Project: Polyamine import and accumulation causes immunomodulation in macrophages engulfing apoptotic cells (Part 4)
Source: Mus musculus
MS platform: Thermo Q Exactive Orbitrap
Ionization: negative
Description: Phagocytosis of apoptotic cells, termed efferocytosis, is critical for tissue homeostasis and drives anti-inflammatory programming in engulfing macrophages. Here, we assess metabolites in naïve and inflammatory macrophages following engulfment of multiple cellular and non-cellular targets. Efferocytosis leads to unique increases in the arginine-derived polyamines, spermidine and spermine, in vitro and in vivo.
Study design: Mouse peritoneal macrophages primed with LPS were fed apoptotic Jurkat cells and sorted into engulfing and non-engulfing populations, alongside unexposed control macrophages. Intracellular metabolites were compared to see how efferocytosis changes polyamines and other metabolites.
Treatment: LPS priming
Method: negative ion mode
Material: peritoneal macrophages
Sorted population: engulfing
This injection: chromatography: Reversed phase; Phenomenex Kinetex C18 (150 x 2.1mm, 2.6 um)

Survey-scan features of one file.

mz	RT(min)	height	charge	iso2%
263.009	0.55	6.5e4	-	-
138.969	0.55	6.2e4	-	-
553.022	0.55	6.0e4	-	-
872.993	0.55	5.6e4	-	-
427.508	0.55	5.5e4	-	-
88.039	0.55	5.2e4	-	-
670.865	0.55	4.8e4	-	-
391.008	0.55	4.7e4	-	-
169.976	0.55	3.8e4	-	-
331.054	0.55	3.5e4	-	-
775.017	0.56	1.8e5	1	-
152.985	0.56	1.6e5	-	-
562.930	0.56	1.6e5	-	-
476.915	0.56	1.6e5	-	-
130.049	0.56	1.5e5	-	-
284.032	0.56	1.5e5	-	-
678.880	0.56	1.5e5	-	-
660.907	0.56	1.4e5	-	-
378.520	0.56	1.3e5	2	-
449.974	0.56	1.3e5	1	-
160.024	0.56	1.2e5	-	-
543.036	0.56	1.2e5	2	-
250.039	0.56	1.1e5	-	-
644.943	0.56	1.1e5	-	-
856.860	0.56	1.0e5	-	-
778.853	0.56	9.3e4	-	-
329.950	0.56	8.7e4	-	-
275.088	0.56	8.0e4	-	-
129.869	0.56	7.5e4	-	-
368.998	0.56	7.3e4	-	-
247.093	0.56	7.2e4	-	-
176.992	0.56	7.1e4	-	-
327.014	0.56	6.6e4	-	-
156.029	0.56	6.6e4	-	-
552.944	0.56	6.5e4	-	-
338.016	0.56	6.5e4	-	-
330.094	0.56	6.4e4	-	-
454.966	0.56	6.0e4	-	-
72.771	0.56	6.0e4	-	-
580.903	0.56	5.5e4	-	-
500.930	0.56	4.7e4	-	-
306.076	0.56	4.5e4	-	-
199.018	0.56	4.5e4	-	-
464.953	0.56	3.9e4	-	-
565.047	0.56	3.5e4	-	-
292.000	0.56	3.1e4	-	-
98.954	0.56	1.8e5	-	-
402.994	0.56	1.3e5	-	-
427.926	0.56	1.1e5	-	-
127.872	0.56	1.1e5	-	-
758.884	0.56	9.5e4	-	-
436.965	0.56	9.1e4	-	-
330.860	0.56	8.5e4	-	-
126.029	0.56	7.8e4	-	-
176.825	0.56	7.4e4	-	-
123.042	0.56	6.9e4	-	-
365.006	0.56	6.9e4	-	-
680.876	0.56	6.4e4	-	-
592.945	0.56	6.2e4	-	-
876.828	0.56	5.3e4	-	-
306.843	0.56	4.9e4	-	-
257.007	0.56	4.5e4	-	-
388.828	0.56	4.4e4	-	-
777.859	0.56	4.3e4	-	-
187.071	0.56	4.2e4	-	-
379.971	0.56	4.2e4	-	-
157.870	0.56	4.0e4	-	-
171.832	0.56	3.7e4	-	-
503.954	0.56	3.6e4	-	-
116.971	0.56	3.1e4	-	-
447.977	0.57	9.4e4	-	-
448.973	0.57	9.3e4	-	-
260.011	0.57	6.8e4	-	-
143.081	0.57	5.2e4	-	-
314.896	0.57	4.1e4	-	-
166.974	0.57	4.1e4	-	-
144.029	0.57	4.0e4	-	-
313.052	0.57	4.0e4	-	-
282.953	0.57	3.9e4	-	-
192.022	0.57	1.4e5	-	-
247.057	0.57	1.2e5	-	-
662.914	0.57	1.1e5	-	-
641.935	0.57	9.2e4	-	-
368.843	0.57	9.2e4	-	-
525.903	0.57	8.9e4	-	-
216.918	0.57	6.7e4	-	-
173.007	0.57	6.3e4	-	-
185.988	0.57	5.4e4	-	-
536.894	0.57	3.6e4	-	-
112.936	0.58	1.9e5	-	-
273.038	0.58	1.1e5	-	-
378.938	0.58	6.2e4	-	-
294.091	0.58	5.7e4	-	-
150.030	0.58	4.5e4	-	-
954.835	0.58	2.6e4	-	-
744.759	0.58	1.3e5	-	-
282.962	0.58	7.9e4	-	-
304.846	0.58	6.6e4	-	-
738.910	0.59	1.6e5	-	-
111.007	0.59	1.6e5	-	-
776.857	0.59	1.5e5	-	-
564.937	0.59	1.3e5	-	-
874.833	0.59	1.1e5	-	-
356.999	0.59	9.6e4	-	-
442.016	0.59	9.0e4	-	-
742.918	0.59	6.6e4	-	-
547.951	0.59	6.5e4	-	-
189.051	0.59	6.1e4	-	-
293.927	0.59	5.7e4	-	-
606.073	0.59	5.6e4	-	-
626.803	0.59	5.5e4	-	-
956.677	0.59	4.3e4	-	-
69.423	0.59	4.0e4	-	-
145.024	0.59	3.8e4	-	-
145.539	0.59	3.5e4	-	-
546.947	0.59	3.4e4	-	-
140.045	0.59	1.7e5	-	-
152.045	0.59	1.4e5	-	-
80.962	0.59	1.3e5	-	-
548.805	0.59	1.3e5	-	-
171.040	0.59	1.1e5	-	-
203.066	0.59	8.4e4	-	-
106.013	0.59	8.4e4	-	-
273.072	0.59	7.9e4	-	-
161.044	0.59	7.1e4	-	-
112.002	0.59	7.0e4	-	-
326.988	0.59	6.6e4	-	-
142.024	0.59	5.6e4	-	-
167.835	0.59	5.6e4	-	-
818.913	0.59	5.4e4	-	-
477.835	0.59	5.3e4	-	-
118.997	0.59	5.3e4	-	-
170.056	0.59	5.0e4	-	-
188.022	0.59	4.2e4	-	-
155.045	0.59	4.1e4	-	-
284.978	0.59	4.0e4	-	-
487.036	0.59	3.8e4	-	-
210.962	0.59	3.4e4	-	-
115.002	0.60	1.5e5	-	-
137.890	0.60	1.5e5	-	-
142.974	0.60	1.4e5	-	-
820.753	0.60	1.4e5	-	-
364.944	0.60	9.3e4	-	-
842.735	0.60	7.6e4	-	-
760.891	0.60	6.1e4	-	-
425.080	0.60	5.3e4	-	-
528.827	0.60	5.1e4	-	-
740.905	0.60	4.8e4	-	-
166.061	0.60	4.7e4	-	-
324.093	0.60	4.6e4	-	-
918.729	0.60	4.5e4	-	-
238.904	0.60	3.4e4	-	-
156.040	0.60	3.2e4	-	-
244.022	0.60	1.6e5	-	-
131.033	0.60	1.4e5	-	-
163.023	0.60	1.3e5	-	-
171.005	0.60	1.3e5	-	-
392.904	0.60	1.2e5	-	-
706.812	0.60	1.1e5	-	-
134.016	0.60	1.1e5	-	-
226.995	0.60	9.9e4	-	-
99.924	0.60	8.2e4	-	-
179.018	0.60	6.5e4	-	-
254.913	0.60	6.3e4	-	-
294.849	0.60	5.9e4	-	-
90.018	0.60	4.6e4	-	-
237.988	0.61	1.6e5	-	-
165.039	0.61	1.3e5	-	-
161.011	0.61	1.3e5	-	-
88.986	0.61	1.2e5	-	-
141.029	0.61	9.2e4	-	-
172.027	0.61	8.2e4	-	-
197.894	0.61	7.8e4	-	-
172.097	0.61	7.7e4	-	-
316.909	0.61	6.9e4	-	-
230.006	0.61	6.5e4	-	-
168.040	0.61	5.7e4	-	-
176.022	0.61	4.5e4	-	-
222.938	0.61	4.4e4	-	-
197.973	0.62	1.5e5	-	-
138.029	0.62	9.6e4	-	-
159.964	0.62	7.5e4	-	-
123.948	0.62	1.9e5	-	-
74.939	0.62	1.2e5	-	-
252.892	0.62	6.4e4	-	-
166.834	0.63	1.7e5	-	-
131.045	0.63	1.6e5	-	-
163.839	0.63	1.6e5	-	-
222.915	0.64	1.1e5	-	-
170.943	0.64	2.0e5	-	-
312.903	0.64	1.9e5	-	-
247.022	0.64	1.8e5	-	-
300.919	0.64	1.6e5	-	-
284.907	0.64	1.5e5	-	-
76.957	0.64	1.1e5	-	-
246.960	0.65	1.9e5	-	-
156.964	0.65	1.8e5	-	-
95.012	0.65	1.7e5	-	-
99.007	0.65	1.6e5	-	-
226.056	0.65	1.2e5	-	-
422.919	0.65	1.2e5	-	-
296.952	0.65	1.1e5	-	-
528.984	0.65	1.1e5	-	-
514.969	0.65	1.0e5	-	-
486.973	0.65	7.8e4	-	-
125.023	0.65	2.0e5	-	-
416.953	0.65	1.6e5	-	-
118.050	0.65	1.3e5	-	-
83.012	0.65	9.9e4	-	-
167.996	0.65	8.6e4	-	-
139.000	0.65	7.9e4	-	-
364.940	0.65	7.8e4	-	-
389.067	0.65	7.3e4	-	-
154.061	0.66	1.5e5	-	-
84.950	0.66	1.3e5	-	-
205.052	0.66	7.6e4	-	-
121.030	0.66	1.1e5	-	-
73.015	0.66	4.4e4	-	-
306.955	0.67	1.5e5	-	-
212.090	0.67	1.4e5	-	-
350.945	0.67	1.3e5	-	-
241.082	0.67	9.5e4	-	-
94.979	0.67	7.7e4	-	-
454.930	0.67	6.7e4	-	-
514.950	0.67	5.6e4	-	-
522.917	0.67	4.1e4	-	-
497.002	0.67	3.6e4	-	-
402.974	0.68	1.7e5	-	-
594.975	0.68	1.6e5	-	-
130.943	0.68	1.5e5	-	-
484.977	0.68	1.2e5	-	-
388.958	0.68	1.1e5	-	-
446.963	0.68	1.0e5	-	-
676.978	0.68	9.6e4	-	-
618.936	0.68	9.4e4	-	-
536.933	0.68	9.0e4	-	-
632.952	0.68	8.9e4	-	-
550.949	0.68	8.9e4	-	-
460.958	0.68	8.7e4	-	-
470.961	0.68	8.0e4	-	-
580.959	0.68	7.4e4	-	-
542.962	0.68	7.3e4	-	-
700.939	0.68	6.8e4	-	-
171.101	0.68	5.9e4	-	-
662.961	0.68	5.8e4	-	-
171.047	0.68	5.5e4	-	-
796.957	0.68	4.7e4	-	-
173.103	0.68	3.8e4	-	-
608.990	0.68	1.4e5	-	-
238.993	0.68	9.4e4	-	-
690.993	0.68	8.7e4	-	-
100.984	0.68	7.8e4	-	-
432.948	0.68	7.5e4	-	-
82.002	0.68	6.5e4	-	-
714.954	0.68	6.4e4	-	-
109.984	0.68	6.0e4	-	-
292.002	0.68	5.7e4	-	-
782.944	0.68	5.6e4	-	-
303.005	0.68	5.2e4	-	-
221.121	0.68	4.7e4	-	-
686.922	0.68	4.5e4	-	-
668.955	0.68	3.3e4	-	-
385.008	0.68	3.1e4	-	-
234.981	0.69	1.5e5	-	-
278.986	0.69	1.2e5	-	-
360.989	0.69	1.1e5	-	-
442.991	0.69	9.3e4	-	-
157.010	0.69	7.2e4	-	-
682.973	0.69	6.7e4	-	-
209.999	0.69	5.3e4	-	-
108.005	0.69	4.9e4	-	-
864.943	0.69	3.8e4	-	-
643.984	0.69	3.6e4	-	-
346.974	0.69	6.6e4	-	-
204.970	0.69	5.5e4	-	-
748.944	0.69	5.3e4	-	-
302.968	0.69	4.8e4	-	-
314.968	0.70	1.4e5	-	-
185.017	0.70	1.2e5	-	-
739.000	0.70	1.2e5	-	-
480.990	0.70	1.1e5	-	-
553.011	0.70	6.9e4	-	-
764.975	0.70	6.0e4	-	-
518.966	0.70	6.0e4	-	-
368.976	0.70	6.0e4	-	-
696.988	0.70	5.1e4	-	-
519.976	0.70	4.9e4	-	-
647.953	0.70	4.3e4	-	-
672.968	0.70	3.9e4	-	-
510.980	0.70	3.7e4	-	-
114.979	0.70	3.5e4	-	-
816.931	0.70	3.3e4	-	-
762.960	0.70	2.8e4	-	-
155.031	0.70	2.8e4	-	-
846.978	0.70	2.5e4	-	-
495.006	0.70	1.8e5	-	-
821.002	0.70	7.9e4	-	-
577.009	0.70	7.3e4	-	-
600.970	0.70	6.9e4	-	-
576.951	0.70	6.7e4	-	-
532.982	0.70	6.5e4	-	-
332.003	0.70	6.3e4	-	-
436.963	0.70	5.6e4	-	-
508.963	0.70	5.3e4	-	-
411.991	0.70	4.9e4	-	-
218.949	0.70	4.8e4	-	-
680.957	0.70	4.4e4	-	-
572.958	0.70	4.1e4	-	-
586.953	0.70	3.9e4	-	-
598.953	0.70	2.9e4	-	-
115.000	0.70	2.5e4	-	-
656.996	0.71	1.9e5	1	-
398.987	0.71	1.8e5	-	-
546.962	0.71	1.3e5	-	-
152.977	0.71	1.2e5	-	-
382.956	0.71	9.1e4	-	-
428.976	0.71	7.6e4	-	-
128.979	0.71	7.0e4	-	-
196.983	0.71	6.9e4	-	-
450.980	0.71	6.8e4	-	-
614.986	0.71	5.8e4	-	-
830.948	0.71	5.6e4	-	-
354.961	0.71	5.4e4	-	-
553.969	0.71	5.1e4	-	-
652.926	0.71	4.8e4	-	-
286.973	0.71	4.7e4	-	-
590.966	0.71	4.6e4	-	-
661.968	0.71	3.9e4	-	-
127.007	0.71	3.8e4	-	-
504.951	0.71	3.8e4	-	-
176.983	0.71	3.3e4	-	-
562.993	0.71	2.9e4	-	-
628.965	0.71	1.4e5	1	-
613.960	0.71	6.9e4	-	-
171.001	0.71	6.6e4	-	-
300.952	0.71	4.4e4	-	-
579.965	0.71	4.1e4	-	-
412.945	0.71	3.5e4	-	-
565.950	0.71	3.2e4	-	-
183.026	0.71	3.0e4	-	-
464.959	0.72	1.1e5	-	-
85.039	0.72	7.2e4	-	-
654.962	0.72	5.6e4	-	-
740.955	0.72	3.9e4	-	-
606.955	0.72	3.1e4	-	-
531.956	0.72	2.9e4	-	-
160.060	0.72	2.4e4	-	-
703.954	0.73	3.9e4	-	-
717.974	0.73	3.9e4	-	-
539.974	0.73	3.5e4	-	-
601.979	0.73	7.5e4	-	-
567.985	0.73	7.1e4	-	-
658.952	0.73	5.4e4	-	-
404.003	0.73	4.9e4	-	-
695.962	0.73	4.2e4	-	-
765.983	0.73	3.6e4	-	-
657.976	0.73	3.1e4	-	-
479.977	0.73	2.8e4	-	-
368.940	0.73	2.6e4	-	-
198.074	0.73	2.4e4	-	-
609.488	0.73	2.3e4	-	-
912.949	0.74	5.0e4	-	-
758.978	0.74	4.4e4	-	-
562.935	0.74	4.1e4	-	-
450.943	0.74	3.6e4	-	-
898.935	0.74	3.5e4	-	-
112.988	0.74	2.9e4	-	-
737.945	0.74	2.8e4	-	-
710.968	0.74	1.3e5	-	-
806.987	0.74	1.2e5	-	-
792.971	0.74	9.0e4	-	-
888.989	0.74	8.8e4	-	-
874.974	0.74	8.1e4	-	-
635.972	0.74	6.1e4	-	-
494.948	0.74	5.1e4	-	-
669.963	0.74	4.2e4	-	-
751.966	0.74	3.8e4	-	-
729.955	0.74	3.0e4	-	-
847.987	0.74	2.9e4	-	-
247.984	0.74	2.8e4	-	-
766.967	0.74	2.7e4	-	-
169.011	0.74	2.7e4	-	-
822.960	0.75	4.2e4	-	-
568.964	0.75	3.5e4	-	-
836.995	0.75	2.6e4	-	-
649.988	0.75	4.6e4	-	-
644.938	0.75	3.8e4	-	-
778.992	0.75	2.0e4	-	-
145.097	0.76	4.2e4	-	-
787.997	0.76	3.2e4	-	-
278.995	0.76	2.5e4	-	-
136.006	0.76	2.2e4	-	-
724.984	0.77	1.7e5	-	-
126.995	0.77	1.4e5	-	-
683.981	0.77	5.7e4	-	-
568.009	0.77	3.4e4	-	-
211.008	0.77	3.2e4	-	-
826.961	0.77	3.1e4	-	-
691.972	0.77	3.0e4	-	-
799.977	0.77	2.8e4	-	-
